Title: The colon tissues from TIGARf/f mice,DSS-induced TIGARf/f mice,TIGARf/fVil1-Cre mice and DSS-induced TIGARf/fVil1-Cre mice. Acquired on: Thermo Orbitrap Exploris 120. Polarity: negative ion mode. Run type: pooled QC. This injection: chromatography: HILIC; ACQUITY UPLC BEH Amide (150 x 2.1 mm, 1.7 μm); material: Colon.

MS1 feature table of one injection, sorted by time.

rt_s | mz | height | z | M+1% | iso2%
180 | 536.3451 | 3.8e4 | - | - | -
180 | 482.9810 | 2.9e4 | - | - | -
180 | 565.3213 | 1.8e5 | 1 | 35 | -
180 | 883.5338 | 1.1e5 | 1 | 42 | -
180 | 569.2657 | 1.0e5 | 1 | 48 | -
180 | 611.2758 | 9.7e4 | 1 | 53 | -
180 | 573.3153 | 8.1e4 | - | - | -
180 | 575.3118 | 7.6e4 | - | - | -
180 | 471.3111 | 7.0e4 | - | - | -
180 | 953.5812 | 6.6e4 | - | - | -
180 | 579.2406 | 4.2e4 | - | - | -
180 | 606.3185 | 3.9e4 | - | - | -
180 | 976.5224 | 3.1e4 | - | - | -
180 | 947.5330 | 2.8e4 | - | - | -
180 | 987.5687 | 2.7e4 | - | - | -
180 | 395.9387 | 2.6e4 | - | - | -
180 | 1027.6035 | 2.6e4 | - | - | -
180 | 479.3684 | 2.3e4 | - | - | -
180 | 393.3104 | 2.1e4 | - | - | -
181 | 1016.5355 | 1.4e5 | - | - | -
181 | 531.2546 | 1.3e5 | 1 | 32 | 100
181 | 1007.5549 | 1.2e5 | 1 | 50 | -
181 | 510.3124 | 6.7e4 | - | - | -
181 | 615.3758 | 6.3e4 | - | - | -
181 | 986.4839 | 6.1e4 | - | - | -
181 | 996.5516 | 6.0e4 | - | - | -
181 | 974.5180 | 5.2e4 | - | - | -
181 | 1001.5344 | 5.1e4 | - | - | -
181 | 898.4869 | 4.6e4 | - | - | -
181 | 941.5260 | 4.6e4 | - | - | -
181 | 1010.5278 | 4.4e4 | - | - | -
181 | 932.5583 | 4.2e4 | - | - | -
181 | 770.4667 | 4.0e4 | - | - | -
181 | 552.2486 | 3.4e4 | - | - | -
181 | 528.2725 | 2.5e4 | - | - | -
181 | 552.3402 | 2.2e4 | - | - | -
181 | 814.5152 | 2.3e5 | - | - | -
181 | 901.5011 | 2.0e5 | 1 | 46 | -
181 | 938.5527 | 2.0e5 | 1 | 51 | -
181 | 1017.5384 | 1.9e5 | 1 | 83 | -
181 | 764.5186 | 1.5e5 | - | - | -
181 | 581.3916 | 1.2e5 | 1 | 35 | -
181 | 392.9636 | 9.2e4 | - | - | -
181 | 1013.5025 | 8.9e4 | 1 | 68 | -
181 | 982.5896 | 8.5e4 | 1 | 65 | -
181 | 1023.5273 | 7.8e4 | 1 | 79 | 73
181 | 980.5349 | 7.2e4 | 1 | 62 | 52
181 | 944.5006 | 6.9e4 | 1 | 57 | -
181 | 856.5696 | 6.6e4 | 1 | 79 | -
181 | 873.5938 | 6.5e4 | - | - | -
181 | 786.5071 | 6.4e4 | - | - | -
181 | 905.5639 | 6.1e4 | - | - | -
181 | 899.4911 | 6.1e4 | - | - | -
181 | 874.4862 | 6.1e4 | - | - | -
181 | 464.2779 | 5.8e4 | - | - | -
181 | 896.5181 | 5.4e4 | - | - | -
181 | 910.6169 | 5.3e4 | - | - | -
181 | 477.2822 | 5.2e4 | - | - | -
181 | 726.5432 | 5.0e4 | - | - | -
181 | 885.5547 | 4.9e4 | - | - | -
181 | 994.4903 | 4.7e4 | - | - | -
181 | 508.2244 | 4.7e4 | - | - | -
181 | 936.5376 | 4.6e4 | - | - | -
181 | 917.4806 | 4.5e4 | - | - | -
181 | 983.5117 | 4.5e4 | - | - | -
181 | 410.1613 | 4.4e4 | - | - | -
181 | 567.2471 | 4.1e4 | - | - | -
181 | 405.1535 | 4.1e4 | - | - | -
181 | 919.4887 | 3.9e4 | - | - | -
181 | 914.5069 | 3.9e4 | - | - | -
181 | 474.2620 | 3.8e4 | - | - | -
181 | 1005.5305 | 3.8e4 | - | - | -
181 | 860.6000 | 3.7e4 | - | - | -
181 | 526.2296 | 3.5e4 | - | - | -
181 | 637.2933 | 3.4e4 | - | - | -
181 | 441.0175 | 2.8e4 | - | - | -
181 | 424.2126 | 2.4e4 | - | - | -
182 | 483.0909 | 1.4e5 | - | - | -
182 | 393.2911 | 1.4e5 | - | - | -
182 | 486.0654 | 8.4e4 | - | - | -
182 | 829.5321 | 8.4e4 | - | - | -
182 | 828.6096 | 8.0e4 | 1 | 57 | -
182 | 798.5665 | 7.6e4 | - | - | -
182 | 908.5597 | 7.1e4 | 1 | 63 | -
182 | 1002.5583 | 6.7e4 | 1 | 60 | -
182 | 839.5194 | 6.3e4 | - | - | -
182 | 952.6209 | 5.3e4 | - | - | -
182 | 858.5858 | 5.3e4 | 1 | 77 | -
182 | 884.6021 | 4.4e4 | 1 | 60 | -
182 | 1026.5962 | 4.1e4 | - | - | -
182 | 459.9693 | 3.7e4 | - | - | -
182 | 459.0461 | 3.6e4 | - | - | -
182 | 424.1770 | 3.0e4 | - | - | -
182 | 490.2668 | 2.5e4 | - | - | -
182 | 523.0206 | 2.4e4 | - | - | -
182 | 427.2618 | 1.3e5 | - | - | -
182 | 855.5004 | 7.7e4 | 1 | 48 | -
182 | 809.5425 | 6.1e4 | - | - | -
182 | 429.2583 | 4.5e4 | - | - | -
182 | 856.6100 | 3.1e4 | - | - | -
182 | 534.2211 | 2.9e4 | - | - | -
182 | 447.0343 | 2.0e4 | - | - | -
183 | 468.9609 | 2.6e4 | - | - | -
184 | 927.5655 | 2.2e5 | 1 | 34 | 29
184 | 815.5183 | 2.2e5 | - | - | -
184 | 762.5042 | 1.7e5 | - | - | -
184 | 900.5414 | 1.6e5 | - | - | -
184 | 930.5388 | 1.3e5 | 1 | 53 | -
184 | 1000.5803 | 1.3e5 | 1 | 39 | 22
184 | 1006.5970 | 1.3e5 | 1 | 46 | 28
184 | 456.9949 | 9.9e4 | 1 | 20 | -
184 | 1020.5585 | 9.3e4 | 1 | 54 | -
184 | 940.5660 | 8.1e4 | 1 | 47 | -
184 | 714.5075 | 7.0e4 | - | - | -
184 | 768.5550 | 6.6e4 | 1 | 35 | 22
184 | 897.5208 | 4.7e4 | - | - | -
184 | 1009.5672 | 4.7e4 | - | - | -
184 | 1024.5384 | 4.1e4 | - | - | -
184 | 912.6321 | 3.3e4 | - | - | -
184 | 984.5992 | 3.1e4 | - | - | -
184 | 859.5403 | 2.5e4 | - | - | -
184 | 472.3390 | 2.3e4 | - | - | -
184 | 445.1137 | 2.1e4 | - | - | -
184 | 558.9678 | 2.0e4 | - | - | -
184 | 894.5474 | 1.3e5 | 1 | 55 | -
184 | 903.5104 | 9.6e4 | - | - | -
184 | 788.4994 | 9.4e4 | - | - | -
184 | 1019.5505 | 7.8e4 | - | - | -
184 | 988.4959 | 4.3e4 | - | - | -
184 | 943.5387 | 3.8e4 | - | - | -
184 | 910.5733 | 3.6e4 | 1 | 92 | -
184 | 870.5035 | 3.3e4 | 1 | 52 | -
184 | 916.5176 | 2.4e4 | - | - | -
184 | 995.4993 | 2.4e4 | - | - | -
185 | 738.5097 | 1.6e5 | - | - | -
185 | 830.5882 | 1.0e5 | 1 | 45 | -
185 | 802.5978 | 8.8e4 | 1 | 52 | -
185 | 810.5294 | 7.2e4 | 1 | 36 | -
185 | 831.5487 | 6.8e4 | - | - | -
185 | 394.9609 | 4.7e4 | - | - | -
185 | 833.5682 | 4.6e4 | - | - | -
185 | 435.9468 | 2.2e4 | - | - | -
185 | 510.9347 | 2.1e4 | - | - | -
185 | 1012.5407 | 2.0e4 | - | - | -
185 | 415.1142 | 7.0e4 | 1 | 27 | -
185 | 857.5157 | 6.5e4 | 1 | 49 | -
185 | 804.6126 | 4.3e4 | 1 | 42 | -
185 | 832.6081 | 2.3e4 | - | - | -
185 | 459.9149 | 2.1e4 | - | - | -
186 | 742.5397 | 1.2e5 | 1 | 36 | -
186 | 872.5168 | 7.6e4 | 1 | 86 | -
186 | 978.5669 | 7.1e4 | 1 | 50 | -
186 | 972.5529 | 6.5e4 | 1 | 43 | -
186 | 875.4899 | 6.2e4 | - | - | -
186 | 991.5206 | 5.9e4 | - | - | -
186 | 990.5134 | 5.3e4 | - | - | -
186 | 912.5362 | 5.2e4 | 1 | 58 | -
186 | 741.5275 | 3.9e4 | - | - | -
186 | 958.5895 | 3.5e4 | 1 | 74 | 51
186 | 917.5244 | 3.4e4 | - | - | -
186 | 996.5041 | 2.8e4 | - | - | -
186 | 969.4921 | 2.8e4 | - | - | -
186 | 476.9642 | 2.7e4 | - | - | -
186 | 715.5126 | 2.6e4 | - | - | -
187 | 904.5244 | 1.9e5 | 1 | 45 | 28
187 | 874.5320 | 1.8e5 | 1 | 81 | -
187 | 770.5130 | 1.8e5 | - | - | -
187 | 974.5650 | 1.7e5 | 1 | 55 | -
187 | 980.5829 | 1.6e5 | 1 | 52 | -
187 | 877.5013 | 1.3e5 | 1 | 69 | 60
187 | 914.5513 | 1.3e5 | 1 | 45 | 24
187 | 993.5392 | 1.2e5 | 1 | 79 | -
187 | 992.5347 | 1.0e5 | - | - | -
187 | 983.5529 | 6.8e4 | 1 | 58 | -
187 | 977.5371 | 5.9e4 | - | - | -
187 | 886.6175 | 5.6e4 | 1 | 34 | -
187 | 989.5010 | 5.2e4 | - | - | -
187 | 956.5321 | 4.9e4 | - | - | -
187 | 998.5146 | 4.7e4 | 1 | 89 | 76
187 | 832.5706 | 4.7e4 | - | - | -
187 | 834.5846 | 4.4e4 | 1 | 48 | -
187 | 950.5163 | 4.2e4 | 1 | 69 | -
187 | 850.4814 | 4.0e4 | - | - | -
187 | 920.5033 | 4.0e4 | 1 | 66 | -
187 | 556.9710 | 3.9e4 | - | - | -
187 | 962.4774 | 3.8e4 | 1 | 75 | -
187 | 890.5069 | 3.6e4 | 1 | 61 | 70
187 | 970.4909 | 3.3e4 | 1 | 76 | -
187 | 997.5114 | 3.2e4 | - | - | -
187 | 915.5059 | 3.0e4 | - | - | -
187 | 881.5682 | 2.9e4 | - | - | -
187 | 997.5607 | 2.7e4 | - | - | -
187 | 959.5078 | 2.6e4 | - | - | -
187 | 958.5407 | 2.6e4 | - | - | -
187 | 918.4825 | 2.6e4 | - | - | -
187 | 893.4763 | 2.6e4 | 1 | 81 | -
187 | 986.5238 | 2.4e4 | - | - | -
187 | 985.5156 | 2.3e4 | - | - | -
187 | 786.5287 | 2.0e5 | 1 | 41 | -
187 | 804.5733 | 1.5e5 | 1 | 53 | 16
187 | 805.5312 | 6.9e4 | 1 | 58 | -
187 | 833.5046 | 5.8e4 | 1 | 52 | -
187 | 868.5342 | 4.7e4 | - | - | -
187 | 884.5596 | 4.6e4 | - | - | -
187 | 778.5124 | 3.9e4 | - | - | -
187 | 964.4953 | 3.9e4 | - | - | -
187 | 744.5563 | 3.8e4 | 1 | 42 | -
187 | 784.5176 | 3.7e4 | - | - | -
187 | 849.4747 | 3.3e4 | - | - | -
187 | 779.5608 | 3.0e4 | - | - | -
187 | 780.5218 | 2.9e4 | - | - | -
187 | 807.5522 | 2.8e4 | - | - | -
187 | 1005.4789 | 2.5e4 | - | - | -
187 | 456.9398 | 2.0e4 | - | - | -
188 | 828.5160 | 7.5e4 | - | - | -
188 | 776.5807 | 6.4e4 | 1 | 64 | -
188 | 830.5307 | 6.1e4 | - | - | -
188 | 831.4928 | 6.0e4 | 1 | 48 | -
188 | 438.9673 | 3.9e4 | - | - | -
188 | 886.5712 | 2.3e4 | 1 | 66 | -
188 | 955.5204 | 2.2e4 | - | - | -
188 | 773.5400 | 2.3e5 | 1 | 75 | -
188 | 766.5119 | 2.2e5 | 1 | 51 | 39
188 | 870.5477 | 1.8e5 | 1 | 45 | -
188 | 771.5260 | 1.4e5 | - | - | -
188 | 764.4987 | 1.2e5 | - | - | -
188 | 848.5163 | 6.3e4 | 1 | 51 | 33
188 | 948.5475 | 5.6e4 | 1 | 51 | -
188 | 851.4889 | 5.5e4 | 1 | 59 | 45
188 | 954.5677 | 5.5e4 | 1 | 39 | -
188 | 888.5339 | 4.5e4 | 1 | 39 | -
188 | 846.5034 | 4.4e4 | 1 | 69 | -
188 | 716.5232 | 4.1e4 | 1 | 58 | -
188 | 952.5496 | 3.8e4 | - | - | -
188 | 744.4935 | 3.7e4 | - | - | -
188 | 957.5395 | 3.7e4 | - | - | -
188 | 967.5204 | 3.3e4 | 1 | 93 | -
188 | 946.5331 | 3.1e4 | 1 | 61 | -
188 | 966.5152 | 3.0e4 | - | - | -
188 | 809.5046 | 2.6e4 | - | - | -
188 | 1030.5506 | 2.0e4 | - | - | -
189 | 750.5427 | 2.3e5 | 1 | 45 | 16
189 | 776.5431 | 1.6e5 | 1 | 54 | -
189 | 779.5183 | 4.1e4 | - | - | -
189 | 874.5810 | 4.0e4 | 1 | 39 | -
189 | 886.5190 | 3.3e4 | 1 | 69 | -
189 | 441.9420 | 3.0e4 | - | - | -
189 | 965.5004 | 2.5e4 | - | - | -
189 | 858.5427 | 2.4e4 | - | - | -
189 | 824.4692 | 2.1e4 | - | - | -
190 | 804.5171 | 8.4e4 | - | - | -
190 | 807.4859 | 5.0e4 | 1 | 51 | -
190 | 823.4613 | 2.1e4 | - | - | -
190 | 785.5061 | 2.1e4 | - | - | -
190 | 720.4972 | 9.0e4 | 1 | 39 | -
190 | 760.5170 | 3.4e4 | - | - | -
190 | 552.2730 | 2.2e4 | - | - | -
191 | 844.5309 | 6.0e4 | 1 | 33 | -
191 | 778.5597 | 5.1e4 | - | - | -
191 | 708.4987 | 2.3e4 | 1 | 38 | -
191 | 528.2734 | 4.5e4 | 1 | 28 | -
191 | 738.4820 | 4.3e4 | 1 | 56 | -
191 | 745.5122 | 4.3e4 | - | - | -
191 | 464.2785 | 3.2e4 | 1 | 26 | -
191 | 764.5458 | 2.2e5 | 1 | 41 | -
191 | 788.5247 | 1.8e5 | - | - | -
192 | 786.5068 | 7.9e4 | 1 | 50 | -
192 | 846.5459 | 3.5e4 | 1 | 40 | -
192 | 740.4917 | 2.7e4 | 1 | 48 | -
192 | 694.4818 | 2.5e4 | 1 | 49 | -
192 | 724.5262 | 1.2e5 | 1 | 44 | -
192 | 726.5444 | 9.0e4 | 1 | 40 | 19
192 | 508.3048 | 6.6e4 | 1 | 29 | -
192 | 849.4979 | 2.4e4 | 1 | 49 | -
193 | 532.9811 | 2.5e4 | - | - | -
193 | 450.9782 | 2.5e4 | - | - | -
193 | 851.5160 | 2.7e4 | 1 | 47 | -
194 | 844.5096 | 3.4e4 | - | - | -
194 | 848.5432 | 3.1e4 | 1 | 37 | -
194 | 847.4841 | 2.9e4 | 1 | 47 | -
194 | 794.5760 | 2.7e4 | 1 | 42 | -
194 | 760.4917 | 7.0e4 | 1 | 51 | -
194 | 698.5135 | 4.1e4 | 1 | 49 | -
195 | 700.5290 | 1.0e5 | 1 | 42 | 11
195 | 506.2891 | 4.2e4 | 1 | 33 | -
195 | 738.5085 | 2.0e5 | 1 | 43 | -
195 | 736.4917 | 1.4e5 | 1 | 48 | -
195 | 605.4065 | 4.2e4 | 1 | 35 | -
195 | 820.5108 | 2.3e4 | - | - | -
195 | 471.3116 | 4.4e4 | 1 | 31 | -
196 | 502.9279 | 2.2e4 | - | - | -
196 | 768.5544 | 6.8e4 | 1 | 49 | -
196 | 672.4977 | 2.4e4 | - | - | -
196 | 560.9452 | 1.9e4 | - | - | -
196 | 487.9884 | 5.9e4 | - | - | -
196 | 603.9596 | 5.9e4 | - | - | -
196 | 597.9419 | 4.9e4 | - | - | -
196 | 502.9859 | 3.3e4 | - | - | -
196 | 542.9729 | 2.6e4 | - | - | -
196 | 463.9445 | 2.5e4 | - | - | -
196 | 549.9214 | 2.4e4 | - | - | -
196 | 643.0015 | 2.4e4 | - | - | -
196 | 478.9409 | 2.3e4 | - | - | -
196 | 588.8953 | 2.3e4 | - | - | -
196 | 688.9366 | 2.1e4 | - | - | -
196 | 498.9654 | 2.0e4 | - | - | -
197 | 476.2784 | 2.3e5 | 1 | 24 | -
197 | 485.0138 | 1.3e5 | 1 | 16 | -
197 | 740.5235 | 1.2e5 | 1 | 44 | -
197 | 478.9970 | 8.7e4 | 1 | 15 | -
197 | 567.0172 | 6.6e4 | 1 | 25 | -
197 | 474.2630 | 5.1e4 | 1 | 28 | -
197 | 503.9180 | 4.8e4 | - | - | -
197 | 576.9410 | 4.1e4 | - | - | -
197 | 507.9361 | 3.8e4 | 1 | 42 | 59
197 | 570.9224 | 3.4e4 | - | - | -
197 | 567.9474 | 3.2e4 | - | - | -
197 | 673.9519 | 3.2e4 | - | - | -
197 | 481.9688 | 2.9e4 | - | - | -
197 | 582.9935 | 2.6e4 | - | - | -
197 | 536.9538 | 2.5e4 | - | - | -
197 | 466.9881 | 2.5e4 | - | - | -
197 | 649.0215 | 2.4e4 | - | - | -
197 | 682.9198 | 2.3e4 | - | - | -
197 | 756.9299 | 2.3e4 | - | - | -
197 | 500.9878 | 2.3e4 | - | - | -
197 | 640.3052 | 2.1e4 | - | - | -
197 | 531.9808 | 2.1e4 | - | - | -
197 | 774.9032 | 2.1e4 | - | - | -
197 | 677.0765 | 2.4e5 | 1 | 22 | 19
197 | 800.0009 | 2.4e5 | 1 | 23 | 22
197 | 422.9320 | 2.3e5 | 1 | 23 | 68
197 | 551.0074 | 2.3e5 | 1 | 18 | 15
197 | 507.0155 | 2.2e5 | 1 | 17 | 10
197 | 635.9851 | 1.9e5 | 1 | 19 | 22
197 | 806.0181 | 1.8e5 | 1 | 31 | 17
197 | 901.0319 | 1.8e5 | 1 | 33 | 29
197 | 907.0480 | 1.6e5 | 1 | 32 | 27
197 | 518.9810 | 1.5e5 | 1 | 13 | 15
197 | 434.0032 | 1.5e5 | 1 | 11 | -
197 | 426.9304 | 1.5e5 | 1 | 15 | 53
197 | 442.9841 | 1.4e5 | - | - | -
197 | 698.9721 | 1.3e5 | 1 | 15 | 19
197 | 742.5390 | 1.2e5 | 1 | 40 | -
197 | 704.9889 | 1.2e5 | 1 | 16 | 28
197 | 732.9962 | 1.2e5 | 1 | 56 | 58
197 | 821.9922 | 1.2e5 | 1 | 21 | 27
197 | 923.0219 | 1.1e5 | 1 | 34 | 34
197 | 592.9922 | 1.0e5 | 1 | 21 | 41
197 | 513.0330 | 1.0e5 | 1 | 37 | 31
197 | 589.0182 | 1.0e5 | - | - | -
197 | 431.0285 | 1.0e5 | - | - | -
197 | 449.9509 | 9.9e4 | - | - | -
197 | 885.0627 | 9.8e4 | - | - | -
197 | 405.9850 | 9.7e4 | - | - | -
197 | 513.0524 | 9.4e4 | - | - | -
197 | 491.9624 | 9.3e4 | - | - | -
197 | 611.0190 | 9.3e4 | - | - | -
197 | 720.9629 | 9.2e4 | 1 | 20 | 34
197 | 509.9902 | 9.1e4 | - | - | -
197 | 586.9744 | 8.9e4 | - | - | -
197 | 512.9642 | 8.7e4 | - | - | -
197 | 485.9459 | 8.3e4 | - | - | -
197 | 400.9675 | 8.2e4 | - | - | -
197 | 409.0340 | 8.1e4 | 1 | 32 | 23
197 | 491.0688 | 7.8e4 | - | - | -
197 | 406.9845 | 7.7e4 | - | - | -
197 | 617.0362 | 7.7e4 | - | - | -
197 | 412.0089 | 7.5e4 | 1 | 22 | -
197 | 604.9470 | 7.5e4 | 1 | 49 | 84
197 | 598.0140 | 7.3e4 | 1 | 35 | 25
197 | 468.1293 | 7.3e4 | - | - | -
197 | 671.9519 | 6.9e4 | - | - | -
197 | 444.9789 | 6.9e4 | - | - | -
197 | 443.9836 | 6.8e4 | - | - | -
197 | 815.9738 | 6.7e4 | - | - | -
197 | 552.9819 | 6.6e4 | - | - | -
197 | 516.0066 | 6.6e4 | - | - | -
197 | 884.9796 | 6.5e4 | - | - | -
197 | 482.9712 | 6.3e4 | - | - | -
197 | 986.0079 | 6.2e4 | - | - | -
197 | 992.0251 | 6.1e4 | - | - | -
197 | 550.9822 | 6.1e4 | - | - | -
197 | 890.9960 | 5.9e4 | 1 | 25 | -
197 | 677.9700 | 5.9e4 | - | - | -
197 | 772.9811 | 5.9e4 | - | - | -
197 | 491.0345 | 5.7e4 | - | - | -
197 | 917.0052 | 5.7e4 | - | - | -
197 | 863.0847 | 5.7e4 | - | - | -
197 | 790.9558 | 5.4e4 | 1 | 57 | 77
197 | 714.9445 | 5.2e4 | - | - | -
197 | 591.9925 | 5.1e4 | - | - | -
197 | 1007.9982 | 5.1e4 | - | - | -
197 | 488.9894 | 5.1e4 | - | - | -
197 | 595.0360 | 5.1e4 | - | - | -
197 | 554.9790 | 5.0e4 | - | - | -
197 | 655.0948 | 5.0e4 | - | - | -
197 | 569.9919 | 4.8e4 | - | - | -
197 | 906.9710 | 4.8e4 | - | - | -
197 | 671.0203 | 4.7e4 | - | - | -
